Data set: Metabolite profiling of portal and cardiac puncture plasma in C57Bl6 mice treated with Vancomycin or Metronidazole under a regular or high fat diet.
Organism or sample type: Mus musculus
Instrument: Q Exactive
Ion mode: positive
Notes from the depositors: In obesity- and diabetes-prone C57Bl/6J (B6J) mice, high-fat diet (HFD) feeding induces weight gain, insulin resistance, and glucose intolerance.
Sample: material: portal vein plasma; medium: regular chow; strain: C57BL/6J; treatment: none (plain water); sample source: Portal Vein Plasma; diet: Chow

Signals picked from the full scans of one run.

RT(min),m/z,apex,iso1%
0.35,100.111,2.9e6,5
0.35,199.216,2.9e6,11
0.35,75.099,2.4e6,-
0.35,204.047,1.2e6,8
0.35,186.195,7.2e5,14
0.35,188.211,6.2e5,7
0.35,212.211,5.7e5,11
0.35,216.242,4.7e5,14
0.35,160.180,3.2e5,-
0.35,187.216,3.0e5,-
0.35,758.560,2.9e5,44
0.35,244.273,2.8e5,-
0.35,203.051,2.8e5,-
0.35,134.117,2.7e5,-
0.35,118.085,2.3e5,-
0.35,126.021,2.1e5,-
0.35,114.066,1.9e5,-
0.35,171.184,2.3e6,11
0.35,242.257,1.9e6,15
0.35,240.241,1.6e6,13
0.35,141.138,9.1e5,7
0.35,284.205,6.4e5,-
0.35,184.180,5.7e5,12
0.35,116.106,5.7e5,4
0.35,88.075,5.5e5,-
0.35,118.122,5.5e5,-
0.35,158.164,5.1e5,9
0.35,118.064,5.0e5,-
0.35,184.985,4.3e5,-
0.35,159.148,3.8e5,-
0.35,212.073,3.6e5,20
0.35,104.106,3.5e5,-
0.35,130.158,3.4e5,-
0.35,156.149,3.2e5,-
0.35,87.091,3.1e5,-
0.35,113.107,3.0e5,-
0.35,141.958,2.8e5,-
0.35,328.230,2.4e5,-
0.35,80.947,2.0e5,-
0.35,187.179,1.9e5,-
0.35,90.976,1.9e5,-
0.36,240.179,1.1e6,11
0.36,86.096,6.1e5,-
0.36,135.101,4.8e5,-
0.36,101.119,3.3e5,5
0.36,182.984,3.1e5,-
0.37,114.091,3.3e5,-
0.38,196.153,6.3e5,10
0.38,79.021,8.8e5,-
0.39,144.981,9.9e5,6
0.41,163.132,1.1e6,9
0.43,139.122,4.9e5,-
0.44,296.043,5.4e5,5
0.47,135.101,4.4e5,-
0.47,100.075,2.7e5,7
0.51,171.148,5.2e5,-
0.55,135.101,3.9e5,-
0.56,74.096,3.0e6,-
0.58,74.096,2.7e6,-
0.60,74.096,2.6e6,-
0.60,171.148,5.3e5,-
0.61,135.101,3.7e5,-
0.61,100.111,2.4e5,-
0.64,171.148,5.7e5,-
0.65,74.096,2.1e6,-
0.67,74.096,1.9e6,-
0.67,102.127,4.5e5,-
0.70,135.101,3.3e5,-
0.70,74.096,1.7e6,-
0.70,171.148,5.7e5,-
0.72,130.060,4.1e5,-
0.77,135.101,3.1e5,-
0.77,130.060,4.2e5,-
0.81,74.096,1.2e6,-
0.82,74.096,1.3e6,-
0.82,135.101,3.4e5,-
0.87,74.096,1.1e6,-
0.87,130.060,4.7e5,-
0.88,223.987,5.0e5,-
0.88,114.091,2.4e5,-
0.89,74.096,1.0e6,-
0.89,135.101,3.3e5,-
0.90,173.077,3.7e5,-
0.91,163.132,9.6e5,-
0.92,86.096,4.2e5,-
0.92,130.060,4.5e5,-
0.93,171.148,6.4e5,-
0.95,130.060,4.5e5,-
0.96,74.096,9.7e5,-
0.97,194.065,5.2e5,6
0.98,177.038,6.6e5,7
0.99,255.063,5.8e5,19
0.99,266.031,1.9e5,-
1.01,243.100,1.1e6,15
1.01,340.082,8.6e5,17
1.01,323.056,3.7e5,16
1.02,209.058,2.0e5,-
1.03,154.049,5.0e5,8
1.03,168.122,4.1e5,-
1.04,223.073,2.4e5,9
1.04,136.039,2.3e5,-
1.04,264.052,1.8e6,10
1.05,79.021,5.9e5,-
1.05,164.070,4.7e5,9
1.05,110.059,2.5e5,-
1.05,133.051,3.1e5,7
1.06,250.036,1.1e6,-
1.06,171.148,5.6e5,-
1.06,244.026,4.3e5,-
1.06,110.059,2.8e5,7
1.06,190.016,2.5e5,7
1.07,280.046,2.3e5,11
1.08,122.059,2.8e5,8
1.08,440.265,6.6e5,23
1.08,202.052,2.7e5,-
1.09,202.016,3.8e5,7
1.10,369.349,6.6e5,30
1.12,162.054,1.0e6,11
1.12,282.008,9.8e5,-
1.12,299.034,2.7e5,-
1.13,151.096,1.9e6,7
1.14,171.148,7.3e5,-
1.18,144.981,4.2e5,-
1.19,250.986,1.3e6,-
1.19,130.060,5.3e5,-
1.19,473.954,2.5e5,-
1.19,241.002,6.1e5,-
1.19,519.012,2.9e5,-
1.21,300.199,3.8e5,-
1.22,163.132,8.8e5,-
1.22,146.980,2.5e5,-
1.22,212.148,2.1e5,-
1.24,195.122,2.8e6,-
1.24,130.060,5.1e5,-
1.24,242.010,2.3e5,-
1.24,79.021,6.0e5,-
1.25,256.174,3.9e5,13
1.28,196.125,2.5e5,-
1.29,130.060,5.4e5,-
1.30,296.043,5.0e5,4
1.31,173.077,2.3e5,7
1.32,85.039,2.7e5,-
1.32,114.091,2.3e5,-
1.34,171.148,5.3e5,-
1.34,114.986,5.3e5,-
1.34,217.103,3.1e5,8
1.37,114.986,6.5e5,-
1.37,239.147,9.5e5,-
1.37,140.106,2.6e5,-
1.37,283.173,1.9e5,-
1.38,171.148,4.8e5,-
1.38,308.890,2.7e5,-
1.40,409.838,2.3e5,-
1.40,310.887,8.2e5,-
1.40,116.984,7.8e5,-
1.40,171.148,4.9e5,-
1.41,312.885,7.8e5,-
1.41,114.986,7.4e5,-
1.41,506.790,4.4e5,-
1.41,508.788,4.3e5,-
1.41,314.883,2.6e5,-
1.41,504.792,2.4e5,-
1.41,510.786,2.1e5,-
1.42,158.026,6.1e5,-
1.51,367.333,2.9e5,33
1.52,269.224,2.6e5,20
1.53,776.224,3.8e5,65
1.53,532.437,6.2e5,31
1.53,610.179,3.4e5,-
1.53,515.410,2.4e5,-
1.54,702.206,5.6e5,64
1.55,536.163,9.4e5,45
1.55,682.534,9.0e5,50
1.55,658.536,3.5e5,43
1.55,635.539,3.2e5,-
1.55,708.505,2.9e5,46
1.55,690.612,2.2e6,51
1.55,680.474,1.6e6,49
1.55,628.189,7.7e5,54
1.55,688.597,7.2e5,49
1.55,638.332,5.8e5,36
1.55,684.549,4.9e5,50
1.55,383.364,3.1e5,34
1.55,610.536,2.3e5,-
1.56,714.612,2.3e6,54
1.56,666.613,7.2e5,54
1.56,636.551,6.6e5,41
1.56,621.305,4.2e5,38
1.56,219.173,4.0e5,16
1.56,634.535,7.3e5,-
1.56,682.357,4.3e5,39
1.56,656.520,3.2e5,-
1.56,337.271,2.2e5,23
1.57,576.462,2.3e5,29
1.57,516.425,2.1e5,-
1.57,371.098,9.4e5,27
1.57,447.344,7.3e5,34
1.57,554.172,6.7e5,49
1.58,655.330,1.2e6,25
1.58,419.313,5.9e5,-
1.58,223.062,4.0e5,-
1.58,637.300,1.2e6,39
1.58,531.271,5.1e5,37
1.58,445.117,1.9e5,-
1.59,548.298,3.9e5,41
1.59,371.313,2.8e5,20
1.59,391.281,1.2e6,25
1.59,363.250,4.3e5,27
1.59,377.226,3.8e5,22
1.59,463.128,3.0e5,32
1.59,393.203,2.8e5,21
1.59,488.392,2.3e5,26
1.59,475.377,2.0e5,27
1.60,202.016,3.4e5,-
1.60,474.376,3.0e5,-
1.60,297.080,2.4e5,-
1.60,745.511,1.9e5,-
1.60,420.329,6.7e5,25
1.60,403.230,6.2e5,26
1.61,172.114,1.2e6,11
1.61,353.118,2.8e5,-
1.61,460.360,6.9e5,33
1.61,367.282,3.3e5,23
1.61,558.396,3.0e5,35
1.61,437.285,2.7e5,32
1.61,433.282,2.0e5,-
1.61,788.280,1.9e5,41
1.61,443.333,1.9e5,-
1.62,415.303,2.5e6,22
1.62,530.366,7.5e5,32
1.62,446.345,4.8e5,-
1.62,397.292,4.7e5,30
1.62,732.483,3.5e5,38
1.62,746.498,3.2e5,50
1.62,718.467,2.9e6,40
1.62,432.329,2.8e6,26
1.62,556.271,7.6e5,29
1.62,532.382,5.6e5,-
1.62,668.250,3.4e5,39
1.62,486.257,3.3e5,-
1.62,723.423,3.2e5,44
1.62,281.245,2.9e5,-
1.62,313.141,2.4e5,-
1.62,222.096,2.3e5,-
1.62,345.254,2.0e5,-
1.62,467.225,2.0e5,-
1.63,413.287,5.3e5,24
1.63,512.283,4.7e5,28
1.63,337.141,4.3e5,18
1.63,167.153,3.0e5,-
1.63,251.045,2.8e5,-
1.63,205.085,2.7e5,-
1.63,489.208,2.5e5,32
1.63,279.157,1.0e6,17
1.63,149.023,8.9e5,9
1.63,430.313,8.2e5,27
1.63,227.199,7.5e5,14
1.63,204.086,5.7e5,-
1.63,401.287,4.2e5,-
1.63,150.054,4.0e5,-
1.64,163.074,2.0e6,9
1.64,506.236,1.4e6,29
1.64,404.298,1.4e6,24
1.64,182.080,9.6e5,10
1.64,704.452,9.2e5,39
1.64,518.366,6.5e5,34
1.64,418.313,5.7e5,-
1.64,360.178,3.2e5,31
1.64,695.391,3.1e5,35
1.64,414.225,2.3e5,28
1.64,690.436,2.7e6,42
1.64,776.508,1.2e6,49
1.64,343.151,8.3e5,27
1.64,387.271,6.1e5,15
1.64,116.052,4.4e5,-
1.64,590.386,4.0e5,31
1.64,402.281,3.9e5,29
1.64,269.097,3.2e5,-
1.64,319.224,3.0e5,-
1.64,790.524,2.6e5,-
1.64,325.235,2.4e5,-
1.64,618.416,2.3e5,39
1.64,762.492,2.1e5,-
1.64,171.137,2.1e5,-
1.64,385.328,1.9e5,-
1.65,531.405,1.7e6,31
1.65,390.282,6.6e5,-
1.65,199.168,6.4e5,16
1.65,321.164,6.4e5,16
1.65,164.033,5.4e5,-
1.65,299.256,5.1e5,-
1.65,443.309,4.4e5,31
1.65,330.261,4.1e5,17
1.65,504.278,2.4e5,-
1.65,373.256,5.9e5,20
1.65,442.168,4.6e5,22
1.65,144.981,4.6e5,-
1.65,604.402,4.0e5,39
1.65,297.240,2.5e5,-
1.65,146.980,2.4e5,-
1.65,501.339,2.2e5,-
1.65,446.308,1.6e6,25
1.65,676.420,1.5e6,38
1.65,359.240,5.9e5,18
1.65,376.266,5.3e5,22
1.65,184.096,3.3e5,-
1.65,264.052,3.2e5,-
1.65,429.282,3.1e5,23
1.65,269.246,2.3e5,-
1.65,452.334,2.0e5,-
1.66,662.406,1.6e6,40
1.66,487.324,4.2e5,-
1.66,295.225,2.8e5,-
1.66,748.476,2.7e5,43
1.66,225.184,2.0e5,-
1.66,648.390,9.9e5,33
1.66,504.350,9.3e5,35
1.66,303.229,7.6e5,25
1.66,559.380,5.1e5,-
1.66,279.230,4.6e5,21
1.66,223.168,4.5e5,23
1.66,578.255,3.6e5,49
1.66,495.290,3.5e5,24
1.66,667.361,2.2e5,38
1.66,165.090,1.9e5,-
1.67,473.308,2.3e6,24
1.67,455.297,5.6e5,31
1.67,590.422,3.6e5,-
1.67,606.472,2.8e5,43
1.67,474.339,2.6e5,-
1.67,445.365,2.4e5,-
1.67,690.612,1.4e6,55
1.67,715.615,4.2e5,-
1.67,604.437,2.3e5,42
1.68,459.292,2.6e6,16
1.68,666.613,8.3e5,58
1.68,634.374,8.0e5,37
1.68,441.282,7.0e5,25
1.68,223.987,6.8e5,-
1.68,481.274,2.9e5,28
1.68,567.346,2.1e5,-
1.68,121.100,2.1e5,-
1.68,502.262,2.1e5,-
1.68,383.364,1.2e6,35
1.68,468.262,7.0e5,-
1.68,397.380,5.9e5,-
1.68,161.132,3.7e5,-
1.68,285.092,3.6e5,-
1.68,243.209,2.2e5,-
1.68,147.116,2.1e5,-
1.68,175.147,2.1e5,-
1.69,562.391,1.9e6,33
1.69,135.116,3.0e5,-
1.69,418.277,5.0e5,-
1.69,545.365,4.7e5,-
1.69,527.354,2.8e5,-
1.69,614.239,2.4e5,42
1.69,381.349,2.0e5,-
1.70,467.259,2.9e6,-
1.70,391.282,2.2e6,24
1.70,502.241,8.2e5,33
1.70,502.334,7.4e5,24
1.70,620.359,6.3e5,37
1.70,453.243,5.4e5,29
1.70,432.292,4.3e5,28
1.70,493.275,2.2e5,-
1.70,569.304,2.1e5,-
1.70,398.384,2.0e5,-
1.70,517.334,1.6e6,30
1.70,373.271,1.1e6,28
1.70,539.316,5.8e5,30
1.70,320.204,5.4e5,-
1.70,86.096,4.9e5,-
1.70,606.344,4.6e5,-
1.70,516.350,4.5e5,-
1.70,546.360,3.8e5,30
1.70,404.224,3.2e5,-
1.70,440.231,2.7e5,-
1.70,578.412,2.2e5,-
1.70,113.059,2.0e5,-
1.70,353.245,1.7e6,27
1.70,317.193,1.4e6,18
1.70,499.323,1.1e6,35
1.70,489.322,9.0e5,-
1.70,345.224,5.6e5,-
1.70,592.329,3.1e5,-
1.70,355.261,3.0e5,-
1.70,678.398,2.2e5,-
1.70,476.354,2.0e5,-
1.71,413.250,1.8e6,28
1.71,334.220,1.4e6,18
1.71,672.551,2.4e5,-
1.71,362.251,5.7e5,-
1.71,203.090,3.0e5,-
1.71,478.202,2.8e5,-
1.71,180.101,2.0e5,-
1.71,522.235,2.0e5,-
1.71,463.227,1.9e5,-
1.71,479.258,1.9e5,-
1.72,399.235,2.8e6,21
